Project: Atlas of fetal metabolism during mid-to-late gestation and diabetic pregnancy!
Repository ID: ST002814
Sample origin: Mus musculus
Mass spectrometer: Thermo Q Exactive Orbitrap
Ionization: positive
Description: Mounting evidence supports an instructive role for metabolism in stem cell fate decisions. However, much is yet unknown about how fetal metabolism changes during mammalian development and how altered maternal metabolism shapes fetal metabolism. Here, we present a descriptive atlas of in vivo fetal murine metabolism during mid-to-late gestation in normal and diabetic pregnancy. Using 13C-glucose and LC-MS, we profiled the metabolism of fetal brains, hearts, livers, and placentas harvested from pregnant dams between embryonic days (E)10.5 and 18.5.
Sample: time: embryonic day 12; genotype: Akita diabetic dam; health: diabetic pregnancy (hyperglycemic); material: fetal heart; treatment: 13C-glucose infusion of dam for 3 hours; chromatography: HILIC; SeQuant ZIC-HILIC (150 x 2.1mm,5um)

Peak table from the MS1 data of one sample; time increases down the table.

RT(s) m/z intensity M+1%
974 205.118 4.2e3 -
974 91.054 4.1e3 -
978 250.994 1.1e4 -
981 212.051 2.2e4 -
981 374.903 7.4e3 -
981 222.112 4.4e3 -
985 351.937 8.8e3 -
985 272.032 4.8e3 -
985 102.067 4.6e3 -
988 157.028 1.2e4 -
988 251.978 9.2e3 -
988 316.284 5.5e3 -
988 251.054 5.1e3 -
988 137.025 4.8e3 -
988 216.196 4.4e3 -
988 280.983 4.4e3 -
991 212.062 6.4e4 -
991 219.971 8.5e3 -
991 140.021 6.5e3 -
991 214.180 6.3e3 -
991 240.998 4.7e3 -
995 120.024 1.0e4 -
995 274.944 8.8e3 -
995 222.946 6.6e3 -
995 139.075 5.7e3 -
995 198.017 4.9e3 -
995 230.174 4.8e3 -
995 234.065 4.5e3 -
998 273.959 2.7e4 -
998 173.017 1.3e4 -
998 245.020 8.8e3 -
998 450.010 8.7e3 -
998 115.095 5.3e3 -
998 213.123 5.1e3 -
998 118.082 4.5e3 -
1002 258.119 6.9e4 11
1002 212.176 4.2e4 -
1002 96.958 1.4e4 -
1002 274.993 1.3e4 -
1002 247.982 1.1e4 -
1002 124.041 9.3e3 -
1002 271.090 8.1e3 -
1002 288.253 6.1e3 -
1002 372.033 5.9e3 -
1002 346.981 5.6e3 -
1002 304.987 5.4e3 -
1002 80.050 5.1e3 -
1002 217.007 4.4e3 -
1005 197.017 5.2e4 -
1005 156.003 9.4e3 -
1005 102.013 7.6e3 -
1005 240.048 5.9e3 -
1005 201.123 5.9e3 -
1005 213.064 5.2e3 -
1005 154.086 5.0e3 -
1005 331.002 4.9e3 -
1005 175.108 4.5e3 -
1009 97.992 3.0e4 -
1009 197.009 1.3e4 -
1009 340.028 1.0e4 -
1009 300.194 8.5e3 -
1009 261.945 7.8e3 -
1009 216.048 6.8e3 -
1009 269.004 6.1e3 -
1009 392.287 5.3e3 -
1009 353.206 4.8e3 -
1009 337.939 4.7e3 -
1009 189.123 4.6e3 -
1009 224.941 4.4e3 -
1009 220.133 4.2e3 -
1012 195.983 2.7e4 -
1012 199.996 2.4e4 -
1012 174.001 1.2e4 -
1012 156.990 9.1e3 -
1012 180.003 8.9e3 -
1012 124.041 8.4e3 -
1012 199.990 7.5e3 -
1012 203.993 6.5e3 -
1012 418.892 5.9e3 -
1012 394.188 5.2e3 -
1012 112.051 5.0e3 -
1012 78.956 4.8e3 -
1015 119.040 7.8e4 -
1015 215.973 2.1e4 -
1015 212.072 2.0e4 -
1015 239.964 9.7e3 -
1015 212.121 8.6e3 -
1015 144.043 6.5e3 -
1015 253.966 6.1e3 -
1015 244.227 5.5e3 -
1015 143.048 5.3e3 -
1015 536.164 5.0e3 -
1015 234.089 4.8e3 -
1015 223.980 4.4e3 -
1015 84.081 4.3e3 -
1019 219.983 3.8e4 -
1019 198.001 2.5e4 -
1019 297.960 1.9e4 -
1019 260.997 1.2e4 -
1019 304.936 7.1e3 -
1019 138.055 5.6e3 -
1022 254.063 8.3e3 -
1022 153.127 7.1e3 -
1022 259.962 6.4e3 -
1022 199.980 5.7e3 -
1022 174.013 5.7e3 -
1022 206.139 5.4e3 -
1025 187.133 5.7e3 -
1029 212.140 1.6e4 -
1029 212.075 1.6e4 -
1029 175.990 6.3e3 -
1029 223.986 5.2e3 -
1029 195.977 4.9e3 -
1029 156.945 4.7e3 -
1032 143.039 1.2e5 -
1032 211.849 6.4e3 -
1032 384.905 5.4e3 -
1032 180.904 5.3e3 -
1032 202.918 5.0e3 -
1032 263.960 4.2e3 -
1032 116.002 4.0e3 -
1036 212.125 3.4e4 -
1036 212.137 2.1e4 -
1036 212.117 1.9e4 -
1036 220.919 5.9e3 -
1036 212.342 4.9e3 -
1039 110.060 5.8e3 -
1042 212.131 4.4e4 -
1042 178.903 4.9e3 -
1042 129.066 4.8e3 -
1046 178.969 1.4e4 -
1046 340.915 1.4e4 -
1046 196.967 9.9e3 -
1046 278.927 6.9e3 -
1046 118.006 5.7e3 -
1046 176.128 4.8e3 -
1046 116.107 4.6e3 -
1046 412.025 4.4e3 -
1046 174.947 4.1e3 -
1049 120.972 5.0e4 -
1049 296.926 1.8e4 -
1049 356.005 1.4e4 -
1049 306.928 9.5e3 -
1049 168.044 5.1e3 -
1049 255.231 5.0e3 -
1053 142.948 6.5e4 -
1053 218.948 3.1e4 -
1053 142.005 2.9e4 -
1053 294.056 1.3e4 -
1053 262.938 1.2e4 -
1053 222.921 1.1e4 -
1053 214.939 9.6e3 -
1053 162.070 9.3e3 -
1053 300.910 7.8e3 -
1053 376.017 6.1e3 -
1053 240.943 6.0e3 -
1053 124.041 5.9e3 -
1053 137.081 5.2e3 -
1053 150.027 5.1e3 -
1053 244.940 4.8e3 -
1053 187.144 4.8e3 -
1056 162.929 4.3e4 -
1056 198.962 1.4e4 -
1056 362.897 1.3e4 -
1056 260.911 9.5e3 -
1056 395.998 8.2e3 -
1056 281.945 7.1e3 -
1056 220.937 6.9e3 -
1056 163.075 6.3e3 -
1056 232.118 5.9e3 -
1056 138.066 5.4e3 -
1059 203.956 4.1e4 -
1059 136.950 2.4e4 -
1059 406.887 1.1e4 -
1059 380.021 8.9e3 -
1059 224.941 5.5e3 -
1059 240.918 4.8e3 -
1063 264.933 1.2e4 -
1063 328.910 1.0e4 -
1063 200.951 8.9e3 -
1063 161.999 7.5e3 -
1063 126.053 7.4e3 -
1063 266.922 7.4e3 -
1063 121.973 6.0e3 -
1066 284.920 1.1e4 -
1066 140.997 7.4e3 -
1066 122.970 6.3e3 -
1066 260.880 5.7e3 -
1066 299.258 5.3e3 -
1066 284.867 5.0e3 -
1069 140.971 7.9e4 -
1069 256.059 6.7e4 -
1069 244.902 9.4e3 -
1069 218.895 9.1e3 -
1069 306.914 7.7e3 -
1069 160.930 5.9e3 -
1069 402.041 4.5e3 -
1073 202.921 1.1e5 -
1073 186.944 9.4e4 11
1073 144.927 6.4e4 -
1073 164.930 6.3e4 -
1073 180.964 4.3e4 -
1073 296.051 3.3e4 -
1073 250.933 3.2e4 -
1073 228.951 3.0e4 -
1073 184.920 2.9e4 -
1073 186.912 2.6e4 -
1073 184.961 2.1e4 -
1073 280.911 1.5e4 -
1073 252.025 9.3e3 -
1073 188.027 9.2e3 -
1073 306.902 9.0e3 -
1073 310.912 8.2e3 -
1073 304.925 7.9e3 -
1073 255.069 6.7e3 -
1073 205.118 5.4e3 -
1076 226.936 7.3e4 13
1076 484.895 6.6e4 -
1076 206.943 6.4e4 -
1076 268.893 6.2e4 -
1076 292.908 5.8e4 14
1076 362.022 2.5e4 -
1076 402.015 2.1e4 -
1076 340.041 2.1e4 -
1076 250.891 1.5e4 -
1076 424.023 1.3e4 -
1076 204.923 1.3e4 -
1076 312.892 9.2e3 -
1076 248.912 7.5e3 -
1076 270.894 7.1e3 -
1076 378.904 7.0e3 -
1080 308.885 3.8e4 -
1080 358.879 3.6e4 -
1080 212.178 3.5e4 -
1080 312.907 3.1e4 -
1080 226.904 2.9e4 -
1080 374.857 2.5e4 -
1080 398.872 2.3e4 -
1080 356.897 2.1e4 -
1080 266.896 2.0e4 -
1080 414.849 1.9e4 -
1080 530.813 1.8e4 40
1080 286.928 1.6e4 -
1080 440.879 1.0e4 -
1080 422.868 1.0e4 -
1080 352.875 8.8e3 -
1080 290.884 7.8e3 -
1080 159.101 6.5e3 -
1080 529.987 5.7e3 -
1080 223.050 5.2e3 -
1083 378.879 2.5e4 -
1083 464.844 2.5e4 -
1083 444.850 1.5e4 -
1083 570.808 1.3e4 -
1083 546.792 1.1e4 -
1083 506.851 1.0e4 -
1083 334.873 8.8e3 -
1083 484.843 8.6e3 -
1083 236.112 5.9e3 -
1083 162.045 5.8e3 -
1086 678.787 8.5e3 -
1090 144.138 6.5e3 -
1090 656.802 5.6e3 -
1090 824.766 5.6e3 -
1090 740.785 5.1e3 -
1094 663.846 5.6e4 -
1094 590.855 4.5e4 -
1094 643.837 4.5e4 -
1094 579.864 2.7e4 -
1094 665.819 1.7e4 -
1094 801.312 1.5e4 -
1094 728.321 1.3e4 -
1094 517.864 1.1e4 -
1094 739.812 8.0e3 -
1094 536.164 7.9e3 -
1094 634.819 7.8e3 -
1094 447.346 5.8e3 -
1097 674.837 7.7e4 13
1097 811.802 4.9e4 17
1097 72.081 3.7e4 -
1097 614.810 3.7e4 -
1097 128.992 3.5e4 -
1097 530.829 3.1e4 -
1097 168.937 1.6e4 -
1097 675.339 1.6e4 63
1097 405.199 1.6e4 -
1097 928.757 1.5e4 -
1097 791.792 1.4e4 -
1097 706.339 1.1e4 -
1097 804.756 1.1e4 -
1097 591.357 9.4e3 -
1097 622.357 8.5e3 -
1097 999.775 8.2e3 -
1100 716.828 1.6e5 12
1100 800.811 1.4e5 13
1100 89.108 1.4e5 5
1100 884.793 1.1e5 15
1100 570.846 9.6e4 8
1100 758.820 7.8e4 13
1100 676.810 6.0e4 -
1100 727.819 5.7e4 -
1100 769.811 5.3e4 12
1100 926.784 5.2e4 19
1100 685.828 4.9e4 16
1100 128.971 4.9e4 -
1100 621.855 4.6e4 -
1100 747.829 4.6e4 -
1100 853.793 4.6e4 -
1100 895.784 4.2e4 -
1100 601.846 4.1e4 -
1100 937.776 3.9e4 -
1100 486.838 3.6e4 -
1100 780.801 2.8e4 -
1100 760.792 2.6e4 -
1100 862.811 2.6e4 -
1100 864.783 2.6e4 -
1100 831.811 2.5e4 -
1100 873.803 2.5e4 -
1100 990.757 2.4e4 -
1100 782.775 2.3e4 -
1100 915.794 2.3e4 -
1100 636.793 2.3e4 -
1100 946.794 2.2e4 -
1100 166.975 2.2e4 -
1100 707.811 1.9e4 -
1100 885.295 1.7e4 90
1100 717.330 1.7e4 117
1100 927.286 1.6e4 60
1100 969.277 1.5e4 75
1100 938.276 1.4e4 -
1100 633.348 1.4e4 126
1100 623.828 1.4e4 -
1100 875.775 1.4e4 -
1100 843.303 1.3e4 81
1100 314.902 1.3e4 -
1100 896.286 1.2e4 -
1100 539.845 1.1e4 -
1100 718.800 1.1e4 -
1100 497.855 9.7e3 -
1100 832.312 8.5e3 -
1100 980.267 8.4e3 -
1100 886.764 7.4e3 -
1100 865.285 6.7e3 -
1104 212.935 2.1e5 -
1104 402.882 1.8e5 7
1104 252.928 1.7e5 -
1104 632.846 1.7e5 10
1104 548.864 1.6e5 9
1104 486.864 1.4e5 7
1104 464.882 1.3e5 6
1104 380.874 1.2e5 -
1104 424.864 1.1e5 -
1104 610.864 1.0e5 9
1104 446.845 9.6e4 -
1104 654.828 9.5e4 11
1104 694.846 8.0e4 -
1104 116.082 8.0e4 -
1104 208.938 7.2e4 -
1104 442.900 7.2e4 -
1104 968.776 6.7e4 16
1104 738.810 6.6e4 -
1104 705.838 6.2e4 -
1104 842.802 5.6e4 19
1104 822.793 5.3e4 19
1104 778.829 5.2e4 13
1104 105.043 5.0e4 -
1104 906.775 4.7e4 -
1104 592.828 4.7e4 -
1104 147.998 4.6e4 -
1104 508.846 4.5e4 -
1104 552.810 4.2e4 -
1104 789.820 4.1e4 -
1104 261.121 3.5e4 -
1104 212.033 3.4e4 -
1104 698.792 3.3e4 -
1104 979.766 3.3e4 -
1104 696.819 3.0e4 -
1104 612.837 2.5e4 -
1104 216.066 2.2e4 -
1104 104.009 1.8e4 -
1104 948.765 1.8e4 -
1104 844.775 1.8e4 -
1104 528.855 1.6e4 -
1104 749.801 1.6e4 -
1104 833.783 1.5e4 -
1104 581.837 1.4e4 -
1104 812.304 1.4e4 62
1104 686.330 1.4e4 57
1104 917.766 1.2e4 -
1104 959.757 1.2e4 -
1104 186.956 1.1e4 -
1104 602.348 1.1e4 -
1104 658.773 1.1e4 -
1104 854.294 1.1e4 -
1104 82.027 1.0e4 -
1104 770.313 1.0e4 65
1104 748.331 9.9e3 -
1104 398.884 8.4e3 -
1104 537.873 8.1e3 -
1104 257.099 7.8e3 -
